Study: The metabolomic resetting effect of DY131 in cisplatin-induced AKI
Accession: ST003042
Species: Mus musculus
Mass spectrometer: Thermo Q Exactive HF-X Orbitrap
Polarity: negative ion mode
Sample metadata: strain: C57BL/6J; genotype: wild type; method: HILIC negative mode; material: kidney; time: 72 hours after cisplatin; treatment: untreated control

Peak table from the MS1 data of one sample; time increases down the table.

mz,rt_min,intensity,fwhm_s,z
217.119,8.05,1.0e5,6,-
153.006,8.05,7.7e4,4,-
340.968,8.05,7.5e4,4,-
259.970,8.05,4.7e4,8,-
176.034,8.05,4.6e4,40,-
225.149,8.05,1.7e4,8,-
254.900,8.07,2.1e5,6,-
281.030,8.07,1.1e5,5,-
292.947,8.07,1.0e5,6,-
370.924,8.07,6.8e4,5,-
217.988,8.07,5.4e4,6,-
80.962,8.07,3.0e4,20,-
159.065,8.07,2.9e4,23,-
224.980,8.08,8.0e4,5,-
244.970,8.08,7.0e4,5,-
85.003,8.08,6.5e4,12,-
114.018,8.08,5.1e4,28,-
194.021,8.08,2.6e4,6,-
232.952,8.10,1.5e5,14,-
289.033,8.10,5.7e4,6,-
442.017,8.10,4.5e4,8,-
233.154,8.10,2.3e4,22,-
233.957,8.11,1.8e5,6,-
288.120,8.11,1.7e5,5,-
303.131,8.11,7.1e4,4,-
271.022,8.11,4.7e4,5,-
85.028,8.11,4.3e4,5,-
318.094,8.11,3.4e4,5,-
74.024,8.11,2.6e4,74,-
467.151,8.11,2.2e4,9,-
337.055,8.13,4.4e4,5,-
261.073,8.13,3.8e4,6,-
152.985,8.13,3.7e4,4,-
266.052,8.14,9.4e4,4,-
323.029,8.14,3.1e4,16,-
392.963,8.16,4.1e4,4,-
210.016,8.16,3.4e4,8,-
577.010,8.18,1.5e5,4,-
260.124,8.18,1.3e5,11,-
462.066,8.18,9.6e4,4,-
274.104,8.18,5.0e4,4,-
306.962,8.19,1.3e5,7,-
324.973,8.19,3.7e4,10,-
226.011,8.19,1.6e4,12,-
402.995,8.21,6.1e4,6,-
212.979,8.21,5.0e4,4,-
439.017,8.21,3.8e4,12,-
263.967,8.21,3.1e4,7,-
334.880,8.21,2.7e4,8,-
172.097,8.21,1.7e4,14,-
218.946,8.22,2.3e5,6,-
441.032,8.22,2.1e5,6,1
292.994,8.22,8.5e4,6,-
423.022,8.22,7.8e4,7,-
293.978,8.22,2.8e4,7,-
409.989,8.22,2.3e4,5,-
198.982,8.22,2.2e4,21,-
208.001,8.22,1.6e4,30,-
236.956,8.24,6.4e4,9,-
368.059,8.24,5.7e4,6,-
513.017,8.24,3.4e4,3,-
380.014,8.24,3.3e4,6,-
92.024,8.24,2.5e4,55,-
195.050,8.24,2.2e4,6,-
227.201,8.24,1.5e4,11,-
398.052,8.25,1.2e5,4,2
245.006,8.25,9.0e4,6,-
640.141,8.25,6.6e4,4,-
797.113,8.25,4.7e4,4,-
226.996,8.25,1.4e4,7,-
203.103,8.27,8.8e4,6,-
400.028,8.27,6.4e4,4,-
396.994,8.27,5.2e4,4,-
280.035,8.28,1.2e5,8,-
361.018,8.30,4.1e4,4,-
192.022,8.30,2.6e4,9,-
378.012,8.30,1.8e4,7,-
390.056,8.30,1.7e4,4,-
317.182,8.32,9.6e4,6,-
85.003,8.32,5.6e4,31,-
122.984,8.32,5.3e4,7,-
194.021,8.32,3.3e4,14,-
225.149,8.32,1.5e4,7,-
259.022,8.33,2.1e5,6,-
336.062,8.33,5.3e4,5,-
173.081,8.33,2.8e4,18,-
394.977,8.35,1.5e5,4,-
402.995,8.35,5.7e4,5,-
469.026,8.35,5.6e4,4,-
269.212,8.35,1.8e4,39,-
164.034,8.35,1.5e4,8,-
202.025,8.35,1.4e4,14,-
217.943,8.36,6.4e4,4,-
383.997,8.38,1.5e5,3,-
406.542,8.38,1.3e5,5,-
324.517,8.38,7.5e4,4,-
250.144,8.38,2.5e4,45,-
150.055,8.38,2.0e4,95,-
160.910,8.38,1.8e4,14,-
160.039,8.38,1.6e4,20,-
80.962,8.38,1.4e4,11,-
370.968,8.41,9.3e4,4,-
312.855,8.42,1.8e4,9,-
264.951,8.44,5.7e4,4,-
505.988,8.44,5.5e4,7,-
442.052,8.44,3.8e4,6,-
259.022,8.46,2.3e5,4,-
547.999,8.46,1.4e5,5,-
273.496,8.46,7.8e4,4,-
576.026,8.46,5.2e4,7,-
226.995,8.46,4.7e4,8,-
594.037,8.46,4.4e4,4,-
310.519,8.46,3.3e4,4,-
458.012,8.46,2.2e4,7,-
270.002,8.46,1.7e4,4,-
233.957,8.46,1.6e4,6,-
405.068,8.46,1.6e4,7,-
408.957,8.47,6.6e4,4,-
312.172,8.47,1.4e4,7,-
312.918,8.49,7.4e4,9,-
175.991,8.49,2.9e4,9,-
125.034,8.49,2.6e4,26,-
455.011,8.49,1.8e4,8,-
193.038,8.50,1.2e5,8,-
423.029,8.50,2.9e4,7,-
245.086,8.50,2.4e4,9,-
353.002,8.52,1.8e5,4,-
258.985,8.52,1.6e5,4,-
112.998,8.52,9.7e4,136,-
301.965,8.52,2.9e4,6,-
377.014,8.53,8.1e4,4,-
263.041,8.53,5.0e4,9,-
339.036,8.53,4.6e4,5,-
361.018,8.53,2.8e4,15,-
182.996,8.53,1.8e4,16,-
218.006,8.55,2.6e4,29,-
230.529,8.56,9.2e4,4,-
462.065,8.56,8.3e4,4,-
389.072,8.58,2.2e4,5,-
158.924,8.58,2.0e4,7,-
563.994,8.60,6.0e4,4,-
281.493,8.60,5.5e4,4,-
392.072,8.61,1.0e5,5,-
325.992,8.61,2.3e4,4,-
212.980,8.61,2.0e4,18,-
276.951,8.61,1.9e4,18,-
280.236,8.61,1.4e4,11,-
518.984,8.63,1.1e4,8,-
308.854,8.66,1.5e4,9,-
405.068,8.66,9.4e3,6,-
196.894,8.68,1.9e5,32,-
432.968,8.68,1.8e4,6,-
104.034,8.68,1.6e4,26,-
248.973,8.68,1.3e4,8,-
197.894,8.71,2.8e4,21,-
269.942,8.71,1.6e4,4,-
214.941,8.71,1.3e4,11,-
123.055,8.72,1.8e4,8,-
186.964,8.74,1.1e5,30,-
156.990,8.74,9.8e4,147,-
319.994,8.74,2.0e4,23,-
228.920,8.76,1.2e5,40,-
334.879,8.76,3.0e4,43,-
90.991,8.76,2.3e4,14,-
186.112,8.76,1.9e4,14,-
296.869,8.76,1.8e4,25,-
225.149,8.76,1.5e4,26,-
236.902,8.77,6.2e4,23,-
348.903,8.77,1.7e4,12,-
254.913,8.79,1.5e5,45,-
210.972,8.79,5.5e4,53,-
145.049,8.80,3.4e4,52,-
125.034,8.80,2.9e4,21,-
202.025,8.80,1.7e4,14,-
336.887,8.82,2.2e4,32,-
153.029,8.82,1.8e4,30,-
374.846,8.82,1.7e4,17,-
270.938,8.84,5.3e4,46,-
366.926,8.84,4.7e4,43,-
118.040,8.84,3.0e4,34,-
312.890,8.84,2.8e4,6,-
198.953,8.84,2.6e4,12,-
239.077,8.84,2.5e4,18,-
85.003,8.85,4.4e4,9,-
290.946,8.85,2.4e4,52,-
91.029,8.85,2.2e4,11,-
289.949,8.87,3.4e4,41,-
239.016,8.87,3.3e4,52,-
348.914,8.87,1.7e4,8,-
314.880,8.88,5.7e4,38,-
160.039,8.88,1.7e4,48,-
192.910,8.93,1.6e4,7,-
361.018,8.93,1.4e4,4,-
199.133,8.95,1.9e4,47,-
169.086,8.95,1.8e4,16,-
339.036,8.96,1.2e4,6,-
330.996,8.99,5.2e4,55,-
171.909,8.99,1.6e4,17,-
356.861,8.99,1.5e4,26,-
90.991,9.01,2.2e4,8,-
207.050,9.01,1.6e4,10,-
197.894,9.03,1.5e4,5,-
287.953,9.04,7.5e4,57,-
365.930,9.04,1.5e4,39,-
209.975,9.04,1.4e4,8,-
367.926,9.04,1.3e4,7,-
348.913,9.06,1.7e4,8,-
308.855,9.06,1.7e4,53,-
313.004,9.07,1.8e4,8,-
159.964,9.07,9.2e3,10,-
274.872,9.09,5.1e4,49,-
112.039,9.11,8.7e4,57,-
91.029,9.11,2.2e4,9,-
390.868,9.11,1.5e4,10,-
95.951,9.12,6.1e4,50,-
98.955,9.12,5.0e4,23,-
205.034,9.12,2.0e4,34,-
181.013,9.12,1.5e4,15,-
225.149,9.15,1.7e4,18,-
276.895,9.17,2.1e4,56,-
352.849,9.17,1.6e4,15,-
239.077,9.19,2.8e4,7,-
125.034,9.19,2.7e4,31,-
184.984,9.19,2.0e4,6,-
348.902,9.19,1.6e4,20,-
117.927,9.20,2.9e4,24,-
311.856,9.20,2.1e4,74,-
248.973,9.20,1.2e4,8,-
246.950,9.22,4.1e4,69,-
310.855,9.22,3.2e4,29,-
356.861,9.22,1.2e4,11,-
202.025,9.22,1.1e4,16,-
309.856,9.25,3.2e4,37,-
169.086,9.25,1.5e4,12,-
294.880,9.27,2.0e4,13,-
104.034,9.27,1.3e4,9,-
195.050,9.28,2.5e4,55,-
92.024,9.28,2.2e4,23,-
170.081,9.28,1.3e4,10,-
173.081,9.30,3.5e4,50,-
182.996,9.30,1.8e4,37,-
149.008,9.31,1.2e4,22,-
100.003,9.33,3.9e4,86,-
91.028,9.33,1.8e4,8,-
235.181,9.33,1.0e4,9,-
408.879,9.35,1.0e4,10,-
199.133,9.41,1.3e4,8,-
163.024,9.44,2.3e4,74,-
372.970,9.46,2.0e4,43,-
240.870,9.46,1.8e4,40,-
108.044,9.46,1.5e4,9,-
258.950,9.47,2.1e4,45,-
76.969,9.49,1.1e4,4,-
294.880,9.51,1.6e4,20,-
306.857,9.52,3.2e4,42,-
300.967,9.52,1.4e4,7,-
365.930,9.52,1.1e4,10,-
198.982,9.54,4.8e4,78,-
209.045,9.54,1.8e4,5,-
181.071,9.54,1.3e4,7,-
159.065,9.55,2.8e4,121,-
218.006,9.55,2.2e4,29,-
160.039,9.55,1.4e4,11,-
235.181,9.55,1.4e4,6,-
236.105,9.55,1.3e4,7,-
232.979,9.57,3.6e4,9,-
153.029,9.57,1.9e4,23,-
140.011,9.59,3.1e4,13,-
238.870,9.59,1.2e4,5,-
170.081,9.59,1.1e4,14,-
115.039,9.60,1.4e5,167,-
192.022,9.62,6.5e4,60,-
190.017,9.62,3.1e4,80,-
239.077,9.62,2.1e4,8,-
225.149,9.62,1.5e4,14,-
168.102,9.63,3.1e4,89,-
175.946,9.63,2.9e4,10,-
186.113,9.63,1.8e4,13,-
169.086,9.63,1.7e4,27,-
104.042,9.63,1.1e4,8,-
212.092,9.65,1.6e4,12,-
199.133,9.65,1.2e4,12,-
113.023,9.67,6.8e4,6,-
102.018,9.67,3.7e4,144,-
125.034,9.67,2.4e4,12,-
109.039,9.68,5.5e4,135,-
99.007,9.68,4.8e4,54,-
167.982,9.68,2.0e4,74,-
80.916,9.70,3.2e4,72,-
294.993,9.70,3.2e4,39,-
177.039,9.73,2.9e4,106,-
239.016,9.75,2.5e4,26,-
249.153,9.76,2.0e4,38,-
283.130,9.78,1.8e4,29,-
104.034,9.78,1.2e4,8,-
108.044,9.80,1.7e4,11,-
264.950,9.80,1.3e4,7,-
199.133,9.80,1.3e4,9,-
237.091,9.81,3.4e4,57,-
274.989,9.81,2.9e4,36,-
149.008,9.81,1.3e4,24,-
282.976,9.81,1.2e4,7,-
326.187,9.83,2.3e4,70,-
137.023,9.84,4.9e4,12,-
227.004,9.84,4.8e4,66,-
128.900,9.84,2.6e4,62,-
308.186,9.84,1.2e4,13,-
262.953,9.86,1.2e5,57,-
247.989,9.86,3.1e4,29,-
298.156,9.86,2.1e4,70,-
203.022,9.86,2.0e4,94,-
225.168,9.86,1.5e4,22,-
153.030,9.86,1.5e4,9,-
290.946,9.86,1.5e4,8,-
306.171,9.88,1.8e4,49,-
305.000,9.89,2.2e4,63,-
82.953,9.91,1.2e5,94,-
126.902,9.91,2.4e4,28,-
299.006,9.91,1.2e4,8,-
195.905,9.92,1.4e5,63,-
236.952,9.92,5.5e4,43,-
138.979,9.92,2.0e4,14,-
114.935,9.94,1.7e5,61,-
272.883,9.94,1.2e5,23,-
340.931,9.94,4.7e4,30,-
192.910,9.94,4.3e4,65,-
137.023,9.94,4.2e4,19,-
312.171,9.94,3.7e4,55,-
117.927,9.94,3.5e4,47,-
273.883,9.94,2.4e4,12,-
172.097,9.94,2.2e4,49,-
258.950,9.94,2.0e4,15,-
485.134,9.94,1.3e4,22,-
127.896,9.94,1.1e4,11,-
252.924,9.96,2.3e5,63,-
234.913,9.96,1.5e5,66,-
312.890,9.96,6.7e4,63,-
132.029,9.96,4.6e4,77,-
146.045,9.96,4.3e4,77,-
330.901,9.96,4.3e4,28,-
348.912,9.96,2.4e4,49,-
253.923,9.96,2.3e4,10,-
170.081,9.96,1.5e4,18,-
166.983,9.97,1.5e5,74,-
124.039,9.97,1.3e5,183,-
244.961,9.97,2.1e4,18,-
347.039,9.97,9.5e3,16,-
140.034,9.99,2.1e4,12,-
137.939,10.00,1.2e5,15,-
328.184,10.00,2.3e4,15,-
209.934,10.02,3.0e4,33,-
292.892,10.02,2.5e4,27,-
207.011,10.02,2.2e4,68,-
154.061,10.02,2.2e4,20,-
211.108,10.02,1.4e4,15,-
148.972,10.04,1.1e4,12,-
135.044,10.05,4.8e4,161,-
125.034,10.05,2.3e4,38,-
276.931,10.05,1.9e4,37,-
153.029,10.05,1.3e4,5,-
197.993,10.07,1.8e4,27,-
337.898,10.07,1.4e4,34,-
299.971,10.07,1.1e4,7,-
299.007,10.07,1.0e4,15,-
173.956,10.08,5.9e4,52,-
256.960,10.08,5.0e4,29,-
310.902,10.08,2.7e4,26,-
211.930,10.08,1.5e4,15,-
196.994,10.10,1.6e5,38,-
210.931,10.10,1.2e5,29,-
360.935,10.10,1.8e4,22,-
348.935,10.10,1.7e4,8,-
334.938,10.10,1.5e4,20,-
183.004,10.10,1.2e4,7,-
253.092,10.10,1.1e4,9,-
232.924,10.12,9.3e4,34,-
336.898,10.12,5.9e4,31,-
250.981,10.12,4.1e4,26,-
286.912,10.12,3.4e4,27,-
335.902,10.12,1.9e4,35,-
233.924,10.12,1.7e4,19,-
106.040,10.12,1.1e4,15,-
358.910,10.12,9.2e3,14,-
304.928,10.13,1.4e4,13,-
300.967,10.15,3.4e4,34,-
237.950,10.15,9.7e3,7,-
221.030,10.17,3.4e4,11,-
242.103,10.17,8.9e3,5,-
254.960,10.18,2.1e4,30,-
235.953,10.22,9.9e4,52,-
212.092,10.22,1.4e4,10,-
200.022,10.22,1.3e4,40,-
153.029,10.23,1.4e4,32,-
282.251,10.23,1.1e4,16,-
313.931,10.25,2.1e4,23,-
225.168,10.25,1.7e4,19,-
170.081,10.25,1.2e4,16,-
139.050,10.25,1.2e4,19,-
280.236,10.25,1.1e4,29,-
95.951,10.28,6.4e4,28,-
